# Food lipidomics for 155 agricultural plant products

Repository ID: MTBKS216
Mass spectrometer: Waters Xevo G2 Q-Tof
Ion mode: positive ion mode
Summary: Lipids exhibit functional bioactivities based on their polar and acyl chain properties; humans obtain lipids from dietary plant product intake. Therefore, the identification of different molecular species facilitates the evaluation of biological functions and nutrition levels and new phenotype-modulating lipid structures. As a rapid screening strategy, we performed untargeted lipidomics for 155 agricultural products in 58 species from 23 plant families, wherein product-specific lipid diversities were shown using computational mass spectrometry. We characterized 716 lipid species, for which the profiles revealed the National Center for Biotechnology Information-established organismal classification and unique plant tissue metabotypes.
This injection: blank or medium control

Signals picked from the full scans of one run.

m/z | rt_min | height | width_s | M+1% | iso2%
155.119 | 12.52 | 3.1e2 | 3 | - | -
183.154 | 12.52 | 2.0e2 | 2 | - | -
810.767 | 12.53 | 2.5e2 | 4 | - | -
158.155 | 12.53 | 2.2e2 | 2 | - | -
129.098 | 12.54 | 5.0e2 | 2 | - | -
139.125 | 12.54 | 3.8e2 | 4 | - | -
207.161 | 12.54 | 2.6e2 | 2 | - | -
209.083 | 12.54 | 2.3e2 | 2 | - | -
864.785 | 12.54 | 2.3e2 | 2 | - | -
199.170 | 12.54 | 3.5e2 | 8 | - | -
142.121 | 12.54 | 2.1e2 | 3 | - | -
131.034 | 12.54 | 2.0e2 | 4 | - | -
128.106 | 12.55 | 5.0e2 | 2 | - | -
449.342 | 12.55 | 3.1e2 | 3 | - | -
209.081 | 12.55 | 2.9e2 | 2 | - | -
151.121 | 12.56 | 6.5e2 | 2 | - | -
139.114 | 12.56 | 3.9e2 | 2 | - | -
111.090 | 12.56 | 3.2e2 | 3 | - | -
226.189 | 12.56 | 1.9e2 | 4 | - | -
169.127 | 12.57 | 4.2e2 | 2 | - | -
151.126 | 12.57 | 3.7e2 | 1 | - | -
392.282 | 12.57 | 4.1e2 | 1 | - | -
171.141 | 12.57 | 4.8e2 | 1 | - | -
219.177 | 12.57 | 3.0e2 | 1 | - | -
170.152 | 12.57 | 2.2e2 | 1 | - | -
158.152 | 12.58 | 3.9e2 | 3 | - | -
155.115 | 12.58 | 4.1e2 | 2 | - | -
156.114 | 12.58 | 2.9e2 | 1 | - | -
129.101 | 12.58 | 2.8e2 | 2 | - | -
195.122 | 12.59 | 2.6e2 | 3 | - | -
190.955 | 12.60 | 6.7e2 | 1 | - | -
149.026 | 12.60 | 6.2e2 | 3 | - | -
183.143 | 12.60 | 4.4e2 | 2 | - | -
151.118 | 12.60 | 4.5e2 | 1 | - | -
392.294 | 12.62 | 6.7e2 | 3 | - | -
111.089 | 12.62 | 2.4e2 | 2 | - | -
301.211 | 12.63 | 4.0e2 | 3 | - | -
251.183 | 12.63 | 3.4e2 | 1 | - | -
450.352 | 12.63 | 6.3e2 | 1 | - | -
129.104 | 12.63 | 3.7e2 | 2 | - | -
125.106 | 12.63 | 2.4e2 | 2 | - | -
279.154 | 12.64 | 2.4e2 | 2 | - | -
251.178 | 12.64 | 2.0e2 | 2 | - | -
164.917 | 12.65 | 2.0e2 | 2 | - | -
392.285 | 12.65 | 3.1e2 | 4 | - | -
436.354 | 12.65 | 2.6e2 | 1 | - | -
194.118 | 12.66 | 4.4e2 | 2 | - | -
158.154 | 12.66 | 2.4e2 | 3 | - | -
151.122 | 12.66 | 4.2e2 | 4 | - | -
157.132 | 12.66 | 4.0e2 | 2 | - | -
167.034 | 12.66 | 2.9e2 | 3 | - | -
137.109 | 12.67 | 3.5e2 | 4 | - | -
129.102 | 12.67 | 3.4e2 | 3 | - | -
234.051 | 12.68 | 4.0e2 | 1 | - | -
188.202 | 12.68 | 3.2e2 | 3 | - | -
128.109 | 12.69 | 5.0e2 | 5 | - | -
301.222 | 12.69 | 2.6e2 | 2 | - | -
129.099 | 12.70 | 3.4e2 | 2 | - | -
155.118 | 12.70 | 2.6e2 | 2 | - | -
169.132 | 12.70 | 6.6e2 | 2 | - | -
151.122 | 12.70 | 3.5e2 | 7 | - | -
149.022 | 12.70 | 5.0e2 | 5 | - | -
427.390 | 12.70 | 1.9e2 | 2 | - | -
217.108 | 12.71 | 3.9e2 | 1 | - | -
199.165 | 12.71 | 3.4e2 | 3 | - | -
125.109 | 12.71 | 3.2e2 | 1 | - | -
139.124 | 12.71 | 5.0e2 | 3 | - | -
427.365 | 12.71 | 3.2e2 | 3 | - | -
225.151 | 12.71 | 2.0e2 | 2 | - | -
142.938 | 12.72 | 2.2e2 | 2 | - | -
199.002 | 12.73 | 2.5e2 | 2 | - | -
195.129 | 12.73 | 4.1e2 | 2 | - | -
169.127 | 12.73 | 5.0e2 | 2 | - | -
251.182 | 12.73 | 3.0e2 | 3 | - | -
279.092 | 12.74 | 3.4e2 | 2 | - | -
301.215 | 12.74 | 4.0e2 | 3 | - | -
129.103 | 12.75 | 4.3e2 | 5 | - | -
156.140 | 12.75 | 2.1e2 | 2 | - | -
235.167 | 12.76 | 2.6e2 | 2 | - | -
169.119 | 12.76 | 2.1e2 | 2 | - | -
183.147 | 12.76 | 2.9e2 | 2 | - | -
155.118 | 12.76 | 2.9e2 | 3 | - | -
219.172 | 12.76 | 2.2e2 | 3 | - | -
142.123 | 12.77 | 4.3e2 | 3 | - | -
207.165 | 12.77 | 3.8e2 | 2 | - | -
392.274 | 12.77 | 3.1e2 | 3 | - | -
139.120 | 12.77 | 2.9e2 | 2 | - | -
167.028 | 12.77 | 5.7e2 | 2 | - | -
198.160 | 12.77 | 3.1e2 | 2 | - | -
392.286 | 12.77 | 2.5e2 | 3 | - | -
413.257 | 12.78 | 3.3e2 | 2 | - | -
155.116 | 12.78 | 2.3e2 | 2 | - | -
128.107 | 12.78 | 3.3e2 | 4 | - | -
217.111 | 12.79 | 2.2e2 | 4 | - | -
157.138 | 12.79 | 2.2e2 | 3 | - | -
151.121 | 12.79 | 4.4e2 | 2 | - | -
139.124 | 12.79 | 2.7e2 | 5 | - | -
158.158 | 12.80 | 2.9e2 | 3 | - | -
156.113 | 12.80 | 2.1e2 | 3 | - | -
219.182 | 12.80 | 2.7e2 | 2 | - | -
183.155 | 12.81 | 2.3e2 | 2 | - | -
156.139 | 12.81 | 2.4e2 | 2 | - | -
198.162 | 12.82 | 2.2e2 | 4 | - | -
125.105 | 12.83 | 3.1e2 | 2 | - | -
151.123 | 12.83 | 2.2e2 | 1 | - | -
207.164 | 12.83 | 2.1e2 | 2 | - | -
183.147 | 12.84 | 3.4e2 | 2 | - | -
199.169 | 12.84 | 2.8e2 | 2 | - | -
158.152 | 12.84 | 2.1e2 | 3 | - | -
207.154 | 12.85 | 2.9e2 | 2 | - | -
128.106 | 12.85 | 2.8e2 | 1 | - | -
169.134 | 12.85 | 6.5e2 | 2 | - | -
391.284 | 12.87 | 3.9e2 | 6 | - | -
183.151 | 12.88 | 3.2e2 | 2 | - | -
205.072 | 12.88 | 2.7e2 | 2 | - | -
186.044 | 12.89 | 3.4e2 | 3 | - | -
198.161 | 12.89 | 2.6e2 | 4 | - | -
149.023 | 12.90 | 3.5e2 | 2 | - | -
155.118 | 12.90 | 2.9e2 | 3 | - | -
234.056 | 12.93 | 6.0e2 | 1 | - | -
207.163 | 12.93 | 3.9e2 | 4 | - | -
196.999 | 12.93 | 2.4e2 | 2 | - | -
199.002 | 12.93 | 3.3e2 | 2 | - | -
183.147 | 12.93 | 2.5e2 | 1 | - | -
128.106 | 12.94 | 4.4e2 | 2 | - | -
186.039 | 12.94 | 2.7e2 | 2 | - | -
200.064 | 12.94 | 2.9e2 | 2 | - | -
219.176 | 12.95 | 2.3e2 | 2 | - | -
139.127 | 12.95 | 2.3e2 | 2 | - | -
200.054 | 12.95 | 2.1e2 | 3 | - | -
234.059 | 12.96 | 2.1e2 | 3 | - | -
171.138 | 12.97 | 4.0e2 | 2 | - | -
301.216 | 12.98 | 2.6e2 | 3 | - | -
186.042 | 12.99 | 3.3e2 | 4 | - | -
279.097 | 12.99 | 2.4e2 | 2 | - | -
170.133 | 13.00 | 5.8e2 | 2 | - | -
129.104 | 13.00 | 4.0e2 | 2 | - | -
195.126 | 13.00 | 2.1e2 | 2 | - | -
169.137 | 13.02 | 4.3e2 | 3 | - | -
186.049 | 13.02 | 3.5e2 | 3 | - | -
158.155 | 13.02 | 2.1e2 | 2 | - | -
131.111 | 13.02 | 1.9e2 | 2 | - | -
146.980 | 13.03 | 4.2e2 | 1 | - | -
171.146 | 13.05 | 6.3e2 | 2 | - | -
200.998 | 13.05 | 2.7e2 | 1 | - | -
251.186 | 13.05 | 2.5e2 | 3 | - | -
200.065 | 13.05 | 5.7e2 | 2 | - | -
196.998 | 13.05 | 2.4e2 | 3 | - | -
181.030 | 13.07 | 2.1e2 | 6 | - | -
140.000 | 13.07 | 2.8e2 | 3 | - | -
151.122 | 13.07 | 2.6e2 | 1 | - | -
137.106 | 13.07 | 2.0e2 | 2 | - | -
167.012 | 13.08 | 2.5e2 | 2 | - | -
279.092 | 13.08 | 2.3e2 | 4 | - | -
186.041 | 13.09 | 2.9e2 | 3 | - | -
183.145 | 13.09 | 2.0e2 | 2 | - | -
200.064 | 13.10 | 3.8e2 | 1 | - | -
182.989 | 13.10 | 3.0e2 | 4 | - | -
128.108 | 13.10 | 2.3e2 | 4 | - | -
146.985 | 13.11 | 4.5e2 | 2 | - | -
186.046 | 13.11 | 4.0e2 | 6 | - | -
171.143 | 13.11 | 4.6e2 | 2 | - | -
144.985 | 13.11 | 4.4e2 | 3 | - | -
129.104 | 13.11 | 2.1e2 | 3 | - | -
197.005 | 13.12 | 5.0e2 | 2 | - | -
125.981 | 13.12 | 3.2e2 | 2 | - | -
167.014 | 13.12 | 3.9e2 | 2 | - | -
155.976 | 13.13 | 2.9e2 | 2 | - | -
171.155 | 13.14 | 5.5e2 | 1 | - | -
200.061 | 13.14 | 3.4e2 | 2 | - | -
146.980 | 13.14 | 3.1e2 | 1 | - | -
113.071 | 13.14 | 2.1e2 | 2 | - | -
182.985 | 13.14 | 3.8e2 | 4 | - | -
200.057 | 13.14 | 2.3e2 | 6 | - | -
155.972 | 13.15 | 4.4e2 | 2 | - | -
170.138 | 13.16 | 3.2e2 | 2 | - | -
279.094 | 13.16 | 2.5e2 | 2 | - | -
171.147 | 13.17 | 4.8e2 | 2 | - | -
169.139 | 13.17 | 3.1e2 | 2 | - | -
129.103 | 13.17 | 2.6e2 | 4 | - | -
215.026 | 13.18 | 4.0e2 | 1 | - | -
165.136 | 13.18 | 2.2e2 | 2 | - | -
199.174 | 13.18 | 3.1e2 | 1 | - | -
186.049 | 13.19 | 2.5e2 | 3 | - | -
169.135 | 13.19 | 3.2e2 | 5 | - | -
144.981 | 13.20 | 6.5e2 | 2 | - | -
391.281 | 13.20 | 3.1e2 | 2 | - | -
279.098 | 13.21 | 3.1e2 | 1 | - | -
148.089 | 13.21 | 2.1e2 | 1 | - | -
186.044 | 13.22 | 3.8e2 | 4 | - | -
155.975 | 13.22 | 4.5e2 | 4 | - | -
183.149 | 13.23 | 3.5e2 | 1 | - | -
207.160 | 13.23 | 3.0e2 | 5 | - | -
156.071 | 13.26 | 4.1e2 | 2 | - | -
140.076 | 13.26 | 2.0e2 | 2 | - | -
188.957 | 13.26 | 5.9e2 | 1 | - | -
170.134 | 13.26 | 5.5e2 | 3 | - | -
391.279 | 13.27 | 3.0e2 | 3 | - | -
138.077 | 13.27 | 2.5e2 | 2 | - | -
215.026 | 13.27 | 2.3e2 | 4 | - | -
